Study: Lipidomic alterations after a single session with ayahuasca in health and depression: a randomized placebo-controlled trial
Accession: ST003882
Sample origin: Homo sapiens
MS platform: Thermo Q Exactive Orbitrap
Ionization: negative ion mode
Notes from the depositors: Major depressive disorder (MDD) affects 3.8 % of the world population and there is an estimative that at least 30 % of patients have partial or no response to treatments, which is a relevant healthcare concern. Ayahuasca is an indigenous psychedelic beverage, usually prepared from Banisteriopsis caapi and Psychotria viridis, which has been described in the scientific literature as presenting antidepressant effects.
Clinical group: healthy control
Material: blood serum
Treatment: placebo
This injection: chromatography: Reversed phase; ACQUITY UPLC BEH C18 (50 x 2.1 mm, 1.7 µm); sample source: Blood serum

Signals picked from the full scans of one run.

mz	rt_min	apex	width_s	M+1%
329.161	8.01	1.0e5	22	-
465.038	8.02	1.9e5	5	-
257.103	8.02	1.3e5	8	-
173.045	8.02	1.1e5	21	-
157.051	8.02	1.1e5	16	-
141.092	8.02	9.4e4	12	-
192.140	8.02	9.0e4	15	-
137.025	8.02	8.7e4	9	-
341.270	8.02	8.5e4	7	-
161.046	8.02	8.4e4	9	-
389.182	8.02	8.1e4	7	-
403.197	8.02	8.1e4	22	-
137.028	8.03	4.0e5	202	-
452.073	8.03	1.5e5	21	-
315.145	8.03	1.4e5	11	-
200.174	8.03	1.4e5	39	-
431.030	8.03	1.4e5	15	-
168.030	8.03	1.3e5	7	-
316.925	8.03	1.1e5	16	-
186.114	8.03	1.0e5	67	-
149.061	8.03	8.4e4	9	-
548.258	8.04	3.3e5	48	28
567.225	8.04	2.4e5	53	-
248.080	8.04	2.3e5	13	-
201.077	8.04	1.2e5	56	-
789.613	8.06	1.6e5	27	-
125.043	8.06	1.2e5	7	-
224.023	8.06	1.2e5	20	-
453.395	8.06	1.1e5	7	-
397.332	8.06	9.9e4	12	-
259.119	8.07	1.3e5	20	-
302.999	8.07	1.2e5	6	-
182.989	8.07	9.9e4	9	-
871.690	8.07	9.0e4	13	-
817.579	8.08	1.3e5	24	-
685.600	8.08	1.3e5	7	-
425.054	8.08	1.2e5	11	-
661.551	8.09	9.0e4	4	-
200.945	8.09	8.4e4	7	-
414.887	8.12	2.7e5	14	-
465.575	8.12	2.7e5	5	-
141.011	8.12	2.6e5	31	-
881.519	8.12	1.3e5	3	-
318.995	8.12	1.3e5	8	-
569.223	8.12	1.1e5	24	-
543.321	8.12	1.1e5	6	-
818.590	8.12	1.1e5	8	-
375.203	8.12	9.8e4	4	-
371.208	8.12	9.3e4	5	-
847.627	8.12	8.6e4	5	-
117.072	8.12	8.5e4	7	-
387.203	8.13	1.7e5	16	-
472.285	8.13	1.5e5	20	-
241.145	8.13	1.5e5	18	-
112.002	8.13	1.4e5	7	-
441.019	8.13	1.1e5	9	-
231.087	8.13	1.1e5	7	-
112.982	8.13	1.0e5	8	-
141.025	8.13	1.0e5	7	-
159.103	8.13	9.9e4	8	-
180.067	8.14	1.6e5	46	-
127.040	8.14	1.5e5	24	-
568.226	8.14	1.1e5	23	-
496.890	8.14	1.0e5	8	-
345.156	8.14	9.5e4	25	-
527.323	8.14	8.3e4	6	-
469.250	8.14	7.8e4	5	-
243.124	8.15	1.6e5	26	-
140.972	8.15	1.5e5	35	-
229.108	8.15	1.2e5	15	-
647.512	8.15	9.3e4	6	-
624.236	8.17	1.8e5	12	-
301.078	8.17	1.5e5	21	-
221.067	8.17	1.2e5	11	-
843.593	8.18	3.5e5	31	-
465.584	8.18	1.9e5	6	-
125.097	8.18	1.4e5	65	-
525.309	8.18	1.3e5	9	-
229.144	8.18	1.3e5	18	-
599.215	8.18	1.1e5	10	-
213.077	8.18	1.0e5	5	-
597.218	8.19	2.6e5	49	-
337.312	8.19	2.1e5	5	-
199.134	8.19	1.5e5	27	-
660.554	8.19	1.5e5	19	-
243.160	8.19	8.8e4	4	-
257.240	8.20	1.4e5	23	-
466.266	8.21	1.9e5	14	-
357.192	8.21	1.7e5	14	-
257.103	8.21	1.6e5	7	-
319.034	8.21	1.6e5	27	-
227.129	8.21	1.4e5	14	-
173.082	8.21	1.2e5	6	-
691.340	8.21	1.2e5	7	-
200.945	8.21	1.0e5	4	-
175.098	8.21	8.7e4	4	-
621.262	8.23	1.1e5	7	-
116.699	8.23	7.8e4	4	-
468.247	8.24	2.6e5	7	-
604.252	8.24	1.8e5	15	-
203.991	8.24	1.7e5	16	-
183.005	8.24	1.3e5	3	-
561.451	8.24	1.3e5	10	-
141.053	8.24	1.2e5	12	-
302.999	8.24	9.6e4	15	-
354.014	8.25	1.8e5	21	-
438.278	8.25	1.8e5	26	-
421.300	8.25	1.6e5	4	-
300.263	8.25	1.5e5	24	-
209.004	8.25	1.4e5	21	-
287.045	8.25	1.3e5	19	-
315.928	8.25	1.1e5	8	-
216.989	8.25	1.1e5	33	-
418.914	8.25	1.1e5	9	-
461.241	8.25	1.1e5	12	-
360.977	8.25	1.1e5	12	-
125.043	8.25	1.0e5	7	-
411.349	8.26	1.9e5	18	-
485.214	8.26	1.9e5	35	-
351.221	8.26	1.7e5	35	-
299.150	8.26	1.4e5	21	-
239.094	8.26	1.0e5	4	-
141.012	8.28	3.3e5	24	-
379.252	8.28	2.3e5	48	-
487.210	8.28	2.1e5	18	-
621.208	8.28	1.9e5	13	-
173.046	8.28	1.7e5	9	-
466.579	8.28	1.3e5	14	-
845.611	8.29	4.3e5	46	-
445.266	8.29	3.3e5	6	-
847.626	8.29	1.8e5	11	-
449.099	8.29	1.7e5	25	-
186.114	8.29	1.6e5	13	-
405.213	8.29	1.4e5	7	-
562.288	8.29	9.6e4	5	-
279.918	8.30	4.0e5	4	-
144.111	8.30	1.9e5	53	-
227.165	8.30	1.9e5	19	-
855.593	8.30	1.7e5	12	-
336.910	8.30	1.4e5	7	-
217.108	8.30	1.2e5	41	-
117.072	8.30	1.0e5	11	-
291.008	8.30	1.0e5	9	-
407.265	8.31	3.0e5	12	-
196.994	8.31	2.0e5	31	-
298.157	8.31	1.7e5	28	-
270.252	8.31	1.6e5	32	-
201.077	8.31	1.6e5	13	-
192.139	8.31	1.5e5	15	-
382.012	8.31	1.5e5	9	-
178.124	8.31	1.2e5	13	-
803.263	8.31	1.2e5	5	-
521.277	8.32	4.2e5	18	-
446.260	8.32	2.8e5	8	-
565.380	8.32	1.6e5	15	-
415.198	8.32	1.4e5	8	-
229.144	8.32	1.3e5	11	-
284.030	8.32	1.1e5	13	-
355.011	8.34	3.7e5	21	-
522.239	8.34	2.5e5	30	-
253.217	8.34	2.5e5	41	-
373.187	8.34	2.0e5	21	-
202.030	8.34	1.8e5	12	-
378.059	8.34	1.4e5	13	-
127.040	8.34	1.4e5	9	-
245.997	8.34	1.3e5	10	-
239.129	8.34	1.1e5	9	-
216.004	8.34	1.0e5	9	-
447.334	8.35	1.4e5	9	-
224.023	8.35	1.2e5	7	-
465.431	8.36	3.9e5	28	-
532.287	8.36	2.5e5	57	-
463.293	8.36	2.0e5	31	-
544.231	8.36	1.8e5	13	-
403.197	8.36	1.6e5	17	-
252.979	8.36	1.5e5	7	-
543.322	8.36	1.4e5	11	-
517.302	8.36	1.4e5	9	-
586.335	8.36	1.3e5	8	-
592.322	8.36	1.3e5	21	-
274.962	8.36	1.2e5	9	-
497.316	8.37	3.8e5	49	-
141.011	8.37	2.8e5	4	-
883.534	8.37	1.8e5	12	-
466.044	8.37	1.4e5	6	-
257.240	8.37	1.3e5	23	-
285.207	8.37	1.3e5	22	-
168.030	8.37	1.1e5	13	-
137.027	8.39	4.6e5	7	-
778.587	8.39	4.1e5	9	-
228.205	8.39	2.3e5	113	-
267.233	8.39	1.9e5	42	-
248.080	8.39	1.8e5	8	-
283.192	8.39	1.6e5	8	-
431.030	8.40	2.1e5	24	-
203.029	8.40	1.8e5	20	-
465.578	8.41	3.9e5	14	-
375.996	8.41	1.8e5	14	-
331.140	8.41	1.6e5	37	-
158.989	8.41	1.2e5	11	-
287.911	8.41	9.4e4	4	-
525.251	8.42	4.4e5	7	-
423.384	8.42	3.3e5	40	-
468.247	8.42	3.1e5	12	-
563.279	8.42	2.8e5	16	-
687.541	8.42	1.9e5	18	-
280.237	8.42	1.7e5	42	-
829.546	8.42	1.7e5	17	-
241.145	8.42	1.4e5	15	-
271.228	8.42	1.4e5	11	-
453.394	8.42	1.4e5	5	-
499.271	8.42	1.3e5	8	-
245.103	8.42	1.1e5	3	-
417.341	8.44	3.0e5	66	-
509.358	8.44	2.6e5	7	-
318.037	8.44	2.1e5	27	-
401.219	8.44	2.0e5	39	-
390.296	8.44	1.6e5	14	-
159.103	8.44	1.4e5	7	-
301.011	8.44	1.4e5	5	-
116.453	8.44	1.4e5	39	-
223.028	8.44	1.2e5	9	-
157.051	8.44	1.1e5	6	-
202.029	8.45	2.7e5	4	-
211.134	8.45	1.7e5	17	-
817.580	8.45	1.6e5	6	-
415.198	8.45	1.5e5	4	-
496.340	8.45	1.3e5	7	-
226.145	8.45	1.3e5	6	-
465.033	8.46	3.5e5	11	-
359.152	8.46	3.0e5	6	-
841.579	8.46	3.0e5	8	-
427.214	8.46	2.8e5	7	-
215.010	8.46	2.6e5	40	-
557.305	8.46	2.1e5	10	-
162.020	8.46	2.1e5	17	-
359.140	8.46	2.0e5	4	-
257.140	8.46	1.6e5	19	-
318.995	8.46	1.4e5	18	-
357.192	8.46	1.3e5	9	-
423.260	8.46	1.3e5	7	-
548.314	8.47	3.0e5	26	-
116.204	8.47	1.8e5	60	-
141.062	8.47	1.7e5	15	-
257.103	8.47	1.7e5	10	-
126.987	8.47	1.7e5	24	-
243.160	8.47	1.4e5	12	-
183.005	8.47	1.3e5	9	-
448.997	8.47	1.3e5	6	-
801.263	8.47	1.3e5	6	-
854.593	8.48	4.2e5	18	-
466.338	8.48	3.1e5	8	-
525.309	8.48	2.0e5	9	-
418.914	8.48	1.7e5	6	-
227.129	8.48	1.1e5	5	-
542.300	8.49	4.4e5	31	-
846.621	8.49	3.1e5	41	-
816.576	8.49	2.9e5	12	-
537.488	8.49	2.6e5	16	-
168.020	8.49	2.3e5	37	-
647.511	8.49	2.2e5	32	-
731.477	8.49	2.0e5	27	-
327.254	8.49	2.0e5	24	-
101.061	8.49	1.6e5	6	-
633.494	8.49	1.2e5	11	-
213.077	8.49	1.1e5	7	-
473.282	8.51	2.3e5	5	-
234.158	8.51	2.2e5	13	-
396.984	8.51	2.1e5	22	-
209.005	8.51	1.5e5	6	-
274.962	8.51	1.4e5	5	-
300.263	8.51	1.4e5	10	-
393.267	8.51	1.4e5	6	-
694.248	8.51	1.3e5	5	-
192.140	8.52	1.7e5	16	-
475.254	8.52	1.6e5	8	-
302.999	8.52	1.2e5	4	-
588.307	8.53	2.5e5	47	-
343.176	8.53	2.1e5	7	-
845.674	8.53	1.8e5	29	-
140.972	8.53	1.7e5	30	-
341.196	8.53	1.5e5	17	-
675.541	8.53	1.5e5	7	-
366.271	8.53	1.4e5	6	-
285.134	8.53	1.4e5	9	-
857.568	8.53	1.4e5	7	-
285.271	8.54	2.3e5	59	-
434.933	8.54	2.0e5	20	-
803.263	8.54	1.4e5	4	-
527.323	8.54	1.3e5	5	-
351.221	8.54	1.3e5	6	-
521.283	8.56	3.4e5	9	-
282.252	8.56	2.1e5	49	-
676.292	8.56	2.0e5	4	-
597.256	8.56	1.8e5	4	-
371.170	8.56	1.6e5	7	-
621.208	8.56	1.6e5	9	-
229.145	8.56	1.5e5	10	-
224.993	8.56	1.3e5	7	-
516.935	8.56	1.2e5	12	-
217.012	8.57	3.2e5	132	-
586.334	8.57	2.1e5	23	-
270.252	8.57	1.7e5	4	-
171.020	8.57	1.6e5	7	-
113.061	8.57	1.5e5	8	-
387.203	8.57	1.5e5	17	-
134.865	8.57	1.1e5	3	-
141.011	8.58	3.0e5	14	-
168.030	8.58	1.8e5	13	-
224.023	8.58	1.6e5	26	-
283.192	8.58	1.4e5	9	-
390.914	8.58	1.4e5	8	-
217.108	8.58	1.1e5	7	-
275.026	8.58	1.1e5	7	-
659.550	8.59	4.6e5	23	55
595.276	8.59	4.6e5	11	-
337.236	8.59	4.2e5	11	-
779.590	8.59	2.6e5	6	-
280.974	8.59	1.5e5	4	-
301.078	8.59	1.4e5	12	-
375.166	8.59	1.1e5	4	-
465.042	8.60	4.4e5	4	39
465.581	8.60	3.9e5	4	45
438.278	8.60	1.8e5	9	-
551.343	8.60	1.8e5	7	-
466.354	8.60	1.8e5	6	-
691.340	8.60	1.8e5	8	-
510.353	8.60	1.4e5	6	-
387.273	8.60	1.4e5	10	-
229.045	8.60	1.3e5	6	-
509.359	8.62	3.5e5	8	-
460.331	8.62	3.2e5	8	-
665.317	8.62	2.2e5	5	-
517.280	8.62	2.0e5	31	-
687.542	8.62	1.9e5	7	-
685.600	8.62	1.8e5	7	-
203.029	8.62	1.8e5	28	-
517.302	8.62	1.8e5	12	-
127.040	8.62	1.0e5	5	-
466.266	8.63	1.9e5	12	-
616.272	8.63	1.5e5	4	-
522.282	8.63	1.4e5	17	-
131.071	8.63	1.3e5	11	-
168.020	8.64	1.8e5	7	-
140.972	8.64	1.8e5	14	-
141.011	8.65	2.9e5	16	-
126.905	8.65	2.1e5	51	-
836.539	8.65	2.0e5	4	-
202.997	8.65	1.7e5	23	-
318.995	8.65	1.6e5	7	-
465.033	8.66	3.8e5	12	-
476.985	8.66	1.4e5	6	-
158.989	8.66	1.3e5	7	-
203.991	8.68	2.0e5	8	-
479.306	8.68	1.8e5	14	-
364.986	8.68	1.7e5	13	-
215.129	8.68	1.5e5	9	-
241.145	8.68	1.4e5	17	-
835.536	8.69	3.7e5	6	-
237.993	8.69	2.3e5	9	-
839.574	8.69	2.3e5	31	-
433.316	8.69	1.9e5	12	-
415.234	8.69	1.9e5	6	-
643.355	8.69	1.7e5	4	-
545.014	8.69	1.2e5	5	-
163.040	8.69	1.1e5	7	-
359.171	8.70	2.3e5	50	-
141.062	8.70	1.9e5	62	-
200.174	8.70	1.5e5	7	-
174.993	8.70	1.2e5	15	-
255.949	8.70	1.2e5	6	-
492.247	8.71	4.0e5	47	-
242.176	8.71	2.6e5	32	-
793.569	8.71	2.1e5	31	-
855.591	8.71	2.0e5	11	-
101.061	8.71	1.7e5	20	-
225.113	8.71	1.6e5	3	-
371.208	8.71	1.6e5	5	-
140.973	8.71	1.5e5	14	-
596.276	8.71	1.5e5	3	-
391.306	8.73	3.1e5	30	-
681.302	8.73	2.4e5	28	-
199.046	8.73	2.1e5	81	-
291.008	8.73	1.6e5	9	-
126.987	8.73	1.5e5	4	-
403.233	8.73	1.3e5	7	-
521.277	8.74	4.0e5	40	-
313.165	8.74	2.4e5	9	-
116.579	8.74	1.9e5	62	-
448.292	8.74	1.5e5	12	-
159.103	8.74	1.3e5	9	-
617.269	8.74	1.3e5	4	-
640.266	8.75	4.1e5	30	-
691.561	8.75	2.8e5	35	-
369.301	8.75	2.2e5	43	-
315.145	8.75	1.9e5	17	-
605.250	8.75	1.8e5	9	-
199.134	8.75	1.6e5	12	-
371.170	8.75	1.6e5	7	-
551.343	8.75	1.6e5	8	-
